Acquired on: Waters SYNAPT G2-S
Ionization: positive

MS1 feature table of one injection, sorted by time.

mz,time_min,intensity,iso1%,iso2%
139.963,13.83,4.7e2,-,-
226.394,13.83,4.6e2,-,-
196.409,13.83,4.6e2,-,-
174.877,13.83,4.2e2,-,-
408.852,13.83,3.9e2,-,-
110.961,13.83,3.8e2,-,-
259.863,13.83,3.3e2,-,-
201.865,13.83,3.2e2,-,-
251.900,13.83,2.9e2,-,-
348.885,13.83,2.5e2,-,-
189.935,13.83,2.3e2,-,-
471.790,13.83,2.1e2,-,-
307.859,13.89,1.8e3,-,-
101.940,13.89,1.4e3,-,-
276.884,13.89,1.3e3,-,-
246.862,13.89,9.4e2,-,-
197.909,13.89,8.2e2,-,-
172.862,13.89,7.2e2,-,-
219.932,13.89,5.9e2,-,-
173.983,13.89,5.7e2,-,-
102.013,13.89,4.7e2,-,-
233.877,13.89,4.6e2,-,-
389.815,13.89,4.3e2,-,-
177.967,13.89,3.9e2,-,-
182.933,13.89,3.8e2,-,-
168.916,13.89,3.4e2,-,-
143.935,13.89,3.1e2,-,-
226.964,13.89,2.8e2,-,-
206.949,13.89,2.6e2,-,-
210.927,13.89,2.5e2,-,-
225.903,13.89,2.4e2,-,-
193.951,13.97,5.8e2,-,-
367.826,13.97,5.2e2,-,-
157.961,13.97,3.7e2,-,-
128.971,13.97,3.6e2,-,-
220.924,13.97,2.8e2,-,-
386.833,13.97,2.5e2,-,-
252.902,13.97,2.5e2,-,-
248.895,13.97,2.4e2,-,-
269.909,14.02,1.1e3,-,-
219.929,14.02,6.7e2,-,-
250.954,14.02,5.6e2,-,-
396.792,14.02,4.6e2,-,-
197.901,14.02,4.0e2,-,-
325.868,14.02,3.9e2,-,-
260.889,14.02,3.5e2,-,-
390.817,14.02,2.7e2,-,-
221.911,14.02,2.2e2,-,-
274.888,14.02,2.0e2,-,-
170.981,14.02,1.7e2,-,-
113.953,14.02,1.6e2,-,-
188.939,14.10,5.5e2,-,-
153.912,14.10,4.7e2,-,-
238.935,14.10,4.7e2,-,-
145.104,14.10,2.7e2,-,-
404.777,14.10,1.8e2,-,-
211.924,14.10,1.7e2,-,-
150.915,14.16,4.9e2,-,-
270.902,14.16,3.8e2,-,-
169.906,14.16,3.3e2,-,-
185.928,14.16,3.0e2,-,-
261.921,14.16,3.0e2,-,-
217.894,14.16,2.9e2,-,-
194.940,14.16,2.3e2,-,-
194.952,14.21,2.6e2,-,-
244.913,14.21,2.3e2,-,-
197.898,14.21,2.3e2,-,-
174.127,14.21,2.0e2,-,-
160.958,14.21,1.8e2,-,-
394.851,14.21,1.5e2,-,-
331.843,14.21,1.4e2,-,-
131.962,14.29,4.5e2,-,-
341.029,14.29,2.0e2,-,-
331.828,14.29,2.0e2,-,-
308.863,14.29,1.6e2,-,-
183.921,14.35,2.5e2,-,-
227.937,14.35,2.2e2,-,-
263.901,14.35,2.1e2,-,-
227.948,14.35,1.6e2,-,-
227.883,14.43,9.6e2,-,-
220.110,14.43,2.4e2,-,-
199.945,14.43,1.6e2,-,-
322.892,14.48,3.7e2,-,-
267.874,14.56,1.8e2,-,-
256.878,14.56,1.3e2,-,-
324.831,14.56,1.2e2,-,-
